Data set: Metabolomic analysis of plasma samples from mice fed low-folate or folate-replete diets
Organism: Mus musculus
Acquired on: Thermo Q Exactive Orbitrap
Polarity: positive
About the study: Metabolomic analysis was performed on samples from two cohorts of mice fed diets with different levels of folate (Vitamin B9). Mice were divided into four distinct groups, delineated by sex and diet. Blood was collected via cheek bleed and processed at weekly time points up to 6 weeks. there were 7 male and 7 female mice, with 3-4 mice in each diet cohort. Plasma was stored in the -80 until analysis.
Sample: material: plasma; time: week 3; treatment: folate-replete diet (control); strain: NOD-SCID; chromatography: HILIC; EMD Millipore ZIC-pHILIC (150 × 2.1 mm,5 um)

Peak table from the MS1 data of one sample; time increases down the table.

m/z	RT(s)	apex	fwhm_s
119.035	371	2.0e5	19
905.593	371	1.8e5	38
92.732	371	1.6e5	9
87.063	371	1.4e5	13
332.096	372	3.6e5	19
90.066	372	2.7e5	36
158.118	372	2.5e5	64
575.125	372	2.3e5	11
148.060	372	2.2e5	16
219.174	372	1.8e5	19
215.102	372	1.7e5	30
429.207	372	1.5e5	16
74.087	372	1.4e5	16
141.123	372	1.4e5	12
138.043	373	9.5e5	18
159.028	373	3.7e5	15
837.615	373	3.1e5	56
502.158	373	3.1e5	22
873.784	373	2.5e5	16
110.071	373	2.5e5	27
288.191	373	1.8e5	20
84.395	373	1.7e5	62
311.965	373	1.3e5	11
292.073	374	8.3e5	18
139.050	374	2.2e5	29
763.594	374	2.2e5	58
270.085	374	1.4e5	11
118.095	375	3.6e5	18
185.165	375	3.5e5	23
221.035	375	2.8e5	13
136.097	375	2.2e5	12
137.088	375	2.1e5	16
227.102	375	1.3e5	12
190.050	375	1.3e5	54
219.195	375	1.2e5	14
101.060	377	7.9e5	518
118.075	377	3.2e5	12
732.553	377	3.1e5	46
118.101	377	2.8e5	16
746.568	377	1.7e5	8
